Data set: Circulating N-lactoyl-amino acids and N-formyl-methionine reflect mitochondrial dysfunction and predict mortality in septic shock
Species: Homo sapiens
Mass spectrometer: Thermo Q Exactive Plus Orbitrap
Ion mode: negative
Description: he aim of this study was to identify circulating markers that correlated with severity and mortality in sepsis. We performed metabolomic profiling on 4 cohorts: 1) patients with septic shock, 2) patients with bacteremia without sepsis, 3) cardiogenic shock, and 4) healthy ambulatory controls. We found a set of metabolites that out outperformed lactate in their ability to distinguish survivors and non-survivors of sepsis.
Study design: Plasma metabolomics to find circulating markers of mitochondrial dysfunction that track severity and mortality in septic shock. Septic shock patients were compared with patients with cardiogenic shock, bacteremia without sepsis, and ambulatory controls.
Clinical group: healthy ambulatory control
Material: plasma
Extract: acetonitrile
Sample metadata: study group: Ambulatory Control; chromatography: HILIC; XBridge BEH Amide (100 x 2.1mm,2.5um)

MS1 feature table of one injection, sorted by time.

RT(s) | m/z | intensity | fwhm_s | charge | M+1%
262 | 96.021 | 2.2e5 | 11 | - | -
262 | 97.005 | 2.0e5 | 10 | - | -
262 | 256.077 | 1.3e5 | 6 | - | -
262 | 446.980 | 1.2e5 | 6 | - | -
262 | 367.039 | 1.2e5 | 6 | - | -
262 | 184.073 | 1.0e5 | 6 | - | -
262 | 211.028 | 6.4e4 | 6 | - | -
262 | 504.939 | 6.1e4 | 6 | - | -
262 | 300.952 | 5.6e4 | 6 | - | -
262 | 122.000 | 4.2e4 | 10 | - | -
262 | 506.936 | 3.9e4 | 5 | - | -
262 | 265.019 | 3.5e4 | 6 | - | -
262 | 197.969 | 3.4e4 | 5 | - | -
262 | 316.904 | 3.2e4 | 7 | - | -
262 | 302.927 | 3.0e4 | 5 | - | -
263 | 146.046 | 5.8e5 | 6 | - | -
263 | 118.918 | 1.6e5 | 10 | - | -
263 | 267.994 | 9.9e4 | 9 | - | -
263 | 218.997 | 7.8e4 | 5 | - | -
263 | 281.099 | 7.3e4 | 6 | - | -
263 | 157.062 | 6.2e4 | 10 | - | -
263 | 322.978 | 5.4e4 | 7 | - | -
263 | 322.077 | 5.4e4 | 6 | - | -
263 | 204.998 | 3.9e4 | 7 | - | -
265 | 97.041 | 4.2e5 | 122 | - | -
265 | 303.072 | 3.0e5 | 6 | - | -
265 | 216.088 | 2.3e5 | 5 | - | -
265 | 225.113 | 1.3e5 | 6 | - | -
265 | 415.198 | 1.1e5 | 6 | - | -
265 | 221.077 | 9.2e4 | 5 | - | -
265 | 218.067 | 8.2e4 | 6 | - | -
265 | 156.067 | 7.8e4 | 10 | - | -
265 | 269.140 | 7.7e4 | 6 | - | -
265 | 197.979 | 7.5e4 | 6 | - | -
265 | 144.030 | 7.5e4 | 6 | - | -
265 | 344.028 | 5.7e4 | 5 | - | -
265 | 244.094 | 5.5e4 | 5 | - | -
265 | 289.070 | 5.4e4 | 6 | - | -
265 | 140.019 | 5.1e4 | 5 | - | -
265 | 170.833 | 4.0e4 | 19 | - | -
265 | 178.991 | 2.9e4 | 6 | - | -
266 | 158.082 | 3.9e5 | 7 | - | -
266 | 212.091 | 3.5e5 | 7 | - | -
266 | 124.002 | 2.4e5 | 42 | - | -
266 | 219.078 | 2.2e5 | 7 | - | -
266 | 195.982 | 2.2e5 | 6 | - | -
266 | 233.026 | 1.8e5 | 6 | - | -
266 | 150.023 | 7.1e4 | 5 | - | -
266 | 198.125 | 6.3e4 | 5 | - | -
266 | 253.940 | 4.2e4 | 5 | - | -
266 | 272.883 | 3.8e4 | 13 | - | -
266 | 120.057 | 2.9e4 | 33 | - | -
267 | 131.084 | 2.1e5 | 6 | - | -
267 | 220.029 | 1.9e5 | 6 | - | -
267 | 170.080 | 1.3e5 | 7 | - | -
267 | 267.124 | 1.1e5 | 6 | - | -
267 | 250.981 | 8.2e4 | 13 | - | -
267 | 235.023 | 6.0e4 | 5 | - | -
267 | 174.077 | 5.7e4 | 6 | - | -
267 | 76.959 | 5.3e4 | 32 | - | -
267 | 116.018 | 4.6e4 | 6 | - | -
267 | 176.039 | 4.2e4 | 11 | - | -
267 | 286.912 | 3.8e4 | 11 | - | -
267 | 314.893 | 3.2e4 | 7 | - | -
267 | 123.020 | 3.2e4 | 40 | - | -
267 | 112.004 | 3.0e4 | 30 | - | -
267 | 265.075 | 3.0e4 | 16 | - | -
267 | 114.031 | 3.0e4 | 11 | - | -
268 | 345.228 | 2.8e5 | 6 | - | -
268 | 146.082 | 2.2e5 | 6 | - | -
268 | 174.041 | 9.6e4 | 6 | - | -
268 | 200.043 | 8.2e4 | 13 | - | -
268 | 223.098 | 4.4e4 | 6 | - | -
269 | 152.996 | 1.7e5 | 5 | - | -
269 | 253.120 | 1.7e5 | 6 | - | -
269 | 218.020 | 1.6e5 | 6 | - | -
269 | 220.017 | 4.4e4 | 5 | - | -
269 | 320.971 | 3.8e4 | 13 | - | -
269 | 296.927 | 3.5e4 | 17 | - | -
269 | 256.934 | 3.4e4 | 16 | - | -
269 | 403.197 | 3.2e4 | 12 | - | -
271 | 116.973 | 4.2e5 | 21 | - | -
271 | 282.005 | 2.2e5 | 10 | - | -
271 | 189.067 | 1.5e5 | 7 | - | -
271 | 252.089 | 1.0e5 | 6 | - | -
271 | 211.082 | 9.1e4 | 9 | - | -
271 | 255.035 | 7.0e4 | 7 | - | -
271 | 339.964 | 5.8e4 | 7 | - | -
271 | 264.086 | 5.4e4 | 7 | - | -
271 | 248.077 | 4.4e4 | 9 | - | -
272 | 144.067 | 7.2e5 | 7 | 1 | 6
272 | 260.024 | 5.1e5 | 10 | 1 | 9
272 | 130.051 | 4.9e5 | 7 | - | -
272 | 93.046 | 3.0e5 | 7 | - | -
272 | 163.061 | 2.7e5 | 16 | 1 | 7
272 | 283.079 | 2.5e5 | 7 | - | -
272 | 249.079 | 1.3e5 | 7 | - | -
272 | 175.991 | 9.0e4 | 5 | - | -
272 | 304.044 | 4.6e4 | 7 | - | -
272 | 233.057 | 4.0e4 | 11 | - | -
272 | 220.082 | 3.9e4 | 17 | - | -
272 | 126.056 | 2.9e4 | 29 | - | -
273 | 206.002 | 4.1e5 | 6 | - | -
273 | 150.040 | 4.0e5 | 9 | - | -
273 | 181.037 | 3.1e5 | 11 | - | -
273 | 142.051 | 2.9e5 | 10 | 1 | 8
273 | 173.994 | 2.9e5 | 5 | - | -
273 | 279.089 | 1.9e5 | 6 | - | -
273 | 215.104 | 1.7e5 | 10 | - | -
273 | 207.999 | 1.4e5 | 9 | - | -
273 | 100.041 | 1.3e5 | 11 | - | -
273 | 138.018 | 1.1e5 | 6 | - | -
273 | 233.021 | 1.1e5 | 6 | - | -
273 | 157.037 | 8.5e4 | 13 | - | -
273 | 300.112 | 8.0e4 | 9 | - | -
273 | 198.039 | 6.1e4 | 6 | - | -
273 | 176.056 | 5.8e4 | 6 | - | -
273 | 187.109 | 4.8e4 | 10 | - | -
273 | 187.072 | 3.6e4 | 15 | - | -
273 | 285.062 | 3.6e4 | 7 | - | -
273 | 220.021 | 3.1e4 | 5 | - | -
273 | 215.002 | 3.1e4 | 5 | - | -
274 | 77.021 | 6.9e5 | 6 | - | -
274 | 145.014 | 5.5e5 | 12 | - | -
274 | 146.046 | 2.2e5 | 9 | - | -
274 | 230.047 | 1.9e5 | 9 | - | -
274 | 311.062 | 1.7e5 | 5 | - | -
274 | 199.059 | 1.7e5 | 13 | - | -
274 | 120.997 | 1.4e5 | 7 | - | -
274 | 188.036 | 1.3e5 | 9 | - | -
274 | 201.989 | 1.1e5 | 6 | - | -
274 | 285.094 | 1.0e5 | 6 | - | -
274 | 173.026 | 9.8e4 | 6 | - | -
274 | 239.093 | 8.7e4 | 5 | - | -
274 | 319.077 | 7.7e4 | 7 | - | -
274 | 176.994 | 7.2e4 | 6 | - | -
274 | 194.046 | 4.8e4 | 15 | - | -
274 | 322.009 | 3.8e4 | 6 | - | -
274 | 270.040 | 3.5e4 | 6 | - | -
274 | 203.986 | 3.3e4 | 5 | - | -
274 | 176.036 | 3.0e4 | 6 | - | -
276 | 102.020 | 4.9e5 | 10 | - | -
276 | 208.966 | 2.3e5 | 5 | - | -
276 | 222.098 | 1.8e5 | 7 | - | -
276 | 235.985 | 1.7e5 | 5 | - | -
276 | 172.062 | 7.8e4 | 11 | - | -
276 | 210.963 | 7.4e4 | 6 | - | -
276 | 280.979 | 4.7e4 | 17 | - | -
276 | 198.976 | 4.4e4 | 16 | - | -
276 | 151.013 | 4.1e4 | 6 | - | -
276 | 350.969 | 3.7e4 | 7 | - | -
276 | 179.997 | 3.6e4 | 5 | - | -
277 | 255.088 | 6.0e5 | 5 | 1 | 12
277 | 82.030 | 1.8e5 | 10 | - | -
277 | 118.970 | 1.4e5 | 28 | - | -
277 | 171.041 | 1.1e5 | 6 | - | -
277 | 372.097 | 1.0e5 | 7 | - | -
277 | 259.013 | 8.6e4 | 5 | - | -
277 | 156.965 | 6.5e4 | 22 | - | -
277 | 324.094 | 5.9e4 | 8 | - | -
277 | 325.004 | 5.3e4 | 5 | - | -
277 | 303.669 | 5.1e4 | 6 | - | -
277 | 322.040 | 4.9e4 | 5 | - | -
277 | 371.149 | 4.8e4 | 5 | - | -
277 | 185.022 | 4.4e4 | 13 | - | -
277 | 233.010 | 4.2e4 | 6 | - | -
277 | 104.027 | 3.5e4 | 7 | - | -
277 | 211.002 | 3.5e4 | 12 | - | -
277 | 340.125 | 3.5e4 | 5 | - | -
278 | 328.107 | 6.8e5 | 6 | 1 | 12
278 | 147.066 | 3.2e5 | 6 | - | -
278 | 132.997 | 3.0e5 | 8 | - | -
278 | 181.010 | 2.1e5 | 16 | - | -
278 | 157.025 | 1.7e5 | 6 | - | -
278 | 331.071 | 1.7e5 | 8 | - | -
278 | 74.962 | 1.3e5 | 30 | - | -
278 | 369.134 | 1.1e5 | 10 | - | -
278 | 246.981 | 8.4e4 | 10 | - | -
278 | 222.937 | 6.4e4 | 16 | - | -
278 | 307.084 | 6.2e4 | 10 | - | -
278 | 152.007 | 5.8e4 | 8 | - | -
278 | 132.030 | 5.4e4 | 10 | - | -
278 | 263.013 | 5.0e4 | 7 | - | -
278 | 182.989 | 4.7e4 | 8 | - | -
278 | 296.099 | 3.8e4 | 7 | - | -
278 | 166.018 | 3.8e4 | 8 | - | -
278 | 297.028 | 3.6e4 | 10 | - | -
278 | 339.110 | 3.4e4 | 11 | - | -
278 | 204.971 | 3.3e4 | 11 | - | -
278 | 193.035 | 2.9e4 | 10 | - | -
279 | 99.007 | 3.6e5 | 18 | - | -
279 | 119.017 | 1.6e5 | 95 | - | -
279 | 152.048 | 1.6e5 | 5 | - | -
279 | 102.056 | 1.5e5 | 8 | - | -
279 | 326.125 | 1.4e5 | 8 | - | -
279 | 141.067 | 1.3e5 | 5 | - | -
279 | 113.036 | 1.1e5 | 16 | - | -
279 | 332.145 | 1.1e5 | 7 | - | -
279 | 100.986 | 8.9e4 | 17 | - | -
279 | 154.045 | 5.8e4 | 6 | - | -
